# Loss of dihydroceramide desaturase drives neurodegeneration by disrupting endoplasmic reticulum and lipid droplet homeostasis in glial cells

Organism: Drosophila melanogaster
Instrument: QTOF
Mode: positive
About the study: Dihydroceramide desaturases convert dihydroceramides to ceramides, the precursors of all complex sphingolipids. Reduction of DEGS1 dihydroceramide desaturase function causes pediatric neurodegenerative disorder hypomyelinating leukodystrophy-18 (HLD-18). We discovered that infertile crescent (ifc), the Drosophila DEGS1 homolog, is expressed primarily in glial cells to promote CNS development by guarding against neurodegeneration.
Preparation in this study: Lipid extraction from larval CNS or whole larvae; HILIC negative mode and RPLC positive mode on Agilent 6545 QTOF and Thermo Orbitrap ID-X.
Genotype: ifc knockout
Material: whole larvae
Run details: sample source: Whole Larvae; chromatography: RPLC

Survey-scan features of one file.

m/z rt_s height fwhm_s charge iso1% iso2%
766.478 836 3.0e3 13 1 48 26
463.371 836 1.9e3 5 1 44 -
657.430 836 1.4e3 6 - - -
125.107 836 4.1e3 227 - - -
595.411 836 2.6e3 6 - - -
488.395 836 2.2e3 37 - - -
786.580 836 2.1e3 9 1 65 -
847.518 836 1.4e3 5 1 78 -
572.487 836 1.4e3 10 - - -
498.415 837 6.1e3 7 1 31 -
283.227 837 1.6e3 6 - - -
1053.443 837 1.4e3 8 1 60 -
1075.424 837 1.4e3 8 1 57 -
877.481 837 7.8e3 7 1 46 -
934.638 837 1.9e3 6 1 56 -
871.469 838 3.1e3 7 1 58 24
766.536 838 2.7e3 6 1 47 -
945.468 839 1.7e3 8 - - -
186.222 839 2.1e3 33 - - -
668.507 839 1.8e3 6 1 52 -
142.159 840 1.5e3 40 - - -
493.350 841 2.2e3 35 - - -
463.354 841 1.3e3 7 - - -
478.388 842 1.4e3 14 - - -
763.449 842 2.0e3 7 1 50 -
741.467 843 5.7e3 6 1 42 12
719.485 843 2.8e3 6 1 48 -
582.544 843 1.4e3 23 - - -
758.497 846 9.3e3 6 1 48 -
660.460 847 8.0e3 7 1 38 15
780.478 847 3.1e3 6 1 43 -
535.471 847 1.6e3 4 - - -
682.442 848 2.0e3 7 - - -
463.374 848 1.5e3 6 - - -
793.498 848 2.6e3 6 1 47 29
844.508 849 3.1e3 7 1 55 -
792.494 850 5.3e3 6 - - -
109.075 850 1.5e3 41 - - -
113.081 850 2.5e3 150 - - -
812.591 850 2.3e3 6 1 65 -
912.495 850 1.7e3 8 1 52 -
861.497 850 1.6e3 7 1 51 -
738.505 851 4.8e3 10 1 46 13
801.552 851 2.1e3 6 1 51 -
498.416 851 4.1e3 6 1 33 -
822.483 851 2.8e3 6 1 66 30
855.499 853 6.2e3 6 - - -
877.481 853 2.9e3 6 - - -
138.092 853 2.4e3 127 - - -
52.005 853 1.6e3 10 - - -
573.488 853 8.7e3 7 1 44 12
833.518 853 5.7e3 6 1 57 -
153.139 853 3.0e3 182 - - -
850.544 854 7.7e3 6 - - -
691.510 855 5.3e3 8 - - -
612.163 855 2.4e3 6 - - -
613.164 855 1.7e3 5 - - -
123.090 856 1.8e3 10 - - -
361.366 858 1.6e3 21 - - -
648.460 859 2.5e3 8 1 43 -
85.051 860 3.0e3 100 - - -
605.475 860 1.4e3 8 - - -
507.345 861 2.5e3 7 - - -
688.483 861 1.6e3 9 - - -
716.463 862 4.2e3 6 - - -
708.457 862 3.3e3 7 1 48 -
745.501 862 3.0e3 6 1 54 -
789.465 862 1.9e3 6 1 45 -
836.463 862 1.6e3 7 1 41 -
491.371 862 4.7e3 7 1 36 -
768.482 862 3.7e3 7 1 43 -
730.440 862 1.4e3 6 1 60 -
767.483 863 4.6e3 6 - - -
736.560 863 2.2e3 6 1 59 -
717.467 863 1.9e3 5 - - -
123.087 864 1.6e3 2 - - -
397.379 864 1.4e3 96 - - -
512.504 864 2.0e3 20 - - -
139.123 865 2.8e3 242 - - -
695.471 865 2.2e3 6 1 43 -
504.357 865 1.7e3 17 - - -
903.497 865 5.7e3 7 1 54 -
897.484 865 2.0e3 6 1 69 -
960.654 866 1.4e3 6 1 74 -
545.362 867 9.0e3 7 1 38 19
524.431 867 4.7e3 6 1 39 -
131.163 867 2.6e3 183 - - -
101.115 867 1.8e3 8 - - -
104.107 869 1.7e3 35 - - -
517.387 870 2.3e3 7 - - -
533.360 870 1.6e3 6 1 54 -
482.405 870 1.5e3 51 - - -
495.344 872 9.6e3 4 1 33 11
935.752 872 2.8e3 3 1 51 -
818.509 872 2.6e3 6 1 57 42
123.090 872 1.6e3 14 - - -
764.522 872 2.7e3 6 1 49 -
796.498 873 3.5e3 10 1 31 -
924.449 873 3.3e3 12 - - -
764.579 873 3.0e3 12 1 31 -
806.493 873 2.9e3 8 1 50 -
840.482 873 1.4e3 12 - - -
457.389 874 1.9e3 5 - - -
800.439 874 1.5e3 2 - - -
439.379 874 8.1e3 5 1 32 -
828.468 874 1.6e3 11 1 67 -
825.980 874 1.5e3 9 2 89 -
257.211 875 5.9e3 6 1 20 -
735.481 875 4.4e3 8 - - -
1108.746 875 1.5e3 7 2 130 -
1178.236 875 1.5e3 7 - - -
1430.521 876 9.5e3 5 1 60 16
1067.270 876 4.5e3 6 2 137 -
788.475 876 3.9e3 9 - - -
1112.757 876 3.7e3 6 1 46 -
1416.006 876 3.6e3 4 1 75 39
1434.503 876 2.8e3 5 2 88 -
772.499 876 2.6e3 9 - - -
1437.991 876 2.5e3 6 1 93 -
757.489 876 2.4e3 7 2 89 -
1498.005 876 2.0e3 6 1 93 -
1086.250 876 1.8e3 6 - - -
1075.255 876 1.6e3 7 2 139 -
1461.505 876 1.4e3 6 2 116 -
734.477 876 8.5e3 8 - - -
184.074 876 5.6e3 6 - - -
723.497 876 3.5e3 5 2 88 -
717.018 876 2.7e3 6 - - -
1102.762 876 2.2e3 6 - - -
791.484 876 1.9e3 7 2 71 -
1120.750 876 1.8e3 7 1 85 -
1419.022 877 4.4e3 5 2 193 -
1101.260 877 2.9e3 6 2 149 -
371.739 877 2.7e3 6 - - -
825.476 877 2.5e3 9 - - -
573.487 877 2.3e3 6 - - -
1147.251 877 2.1e3 8 - - -
1107.243 877 2.0e3 5 2 114 -
749.503 877 1.6e3 8 2 106 -
1143.240 877 1.4e3 6 2 104 -
902.467 877 5.4e3 11 - - -
1102.262 877 3.8e3 6 - - -
1112.255 877 2.8e3 6 1 103 -
789.479 877 2.4e3 10 - - -
734.995 877 2.1e3 9 - - -
724.501 877 2.0e3 7 - - -
1086.751 877 1.7e3 7 2 87 -
1435.506 877 1.6e3 5 - - -
736.482 877 1.4e3 8 - - -
1121.253 878 1.8e3 7 2 83 -
773.500 878 1.5e3 10 - - -
1498.507 878 1.4e3 7 - - -
824.472 878 2.6e3 10 - - -
1146.249 878 1.9e3 8 2 145 -
1473.007 878 1.5e3 6 - - -
745.486 879 4.5e3 9 1 32 -
856.462 879 2.1e3 10 1 58 -
748.558 879 2.6e3 10 - - -
674.476 879 2.2e3 10 - - -
784.465 880 9.5e3 11 1 43 40
862.479 880 9.4e3 12 1 45 14
524.431 880 4.2e3 6 1 38 -
827.457 880 3.0e3 7 - - -
756.552 880 2.7e3 8 - - -
846.455 880 2.6e3 12 - - -
925.452 880 1.9e3 12 1 37 -
800.440 880 1.4e3 5 1 47 -
914.494 880 3.0e3 6 1 55 -
930.466 880 2.0e3 8 1 58 -
878.453 880 1.9e3 11 1 70 -
797.508 880 1.5e3 7 - - -
776.232 881 7.8e3 5 1 74 64
788.543 881 4.1e3 6 1 43 18
908.469 881 1.5e3 12 1 66 -
946.435 881 1.5e3 14 1 55 -
833.624 881 4.2e3 12 1 56 22
198.953 881 1.5e3 6 - - -
803.243 881 1.5e3 4 1 63 49
757.555 881 1.4e3 7 - - -
529.387 882 6.7e3 5 1 36 10
545.361 882 4.5e3 4 1 40 18
793.499 882 1.4e3 6 - - -
239.225 883 3.5e3 5 1 18 43
441.298 883 2.6e3 5 1 30 -
317.241 883 2.1e3 5 - - -
220.935 883 1.8e3 7 - - -
425.215 883 1.7e3 6 - - -
242.918 883 1.4e3 4 - - -
517.386 883 4.6e3 4 1 39 -
533.360 883 3.1e3 4 1 33 -
451.413 883 2.1e3 4 - - -
113.081 883 2.0e3 6 - - -
225.210 883 1.8e3 4 - - -
90.977 883 1.4e3 3 - - -
88.088 884 3.0e3 6 - - -
85.051 884 2.5e3 5 - - -
512.503 884 1.6e3 9 - - -
506.419 884 1.4e3 6 - - -
304.300 884 2.2e3 9 - - -
429.431 885 2.0e3 19 - - -
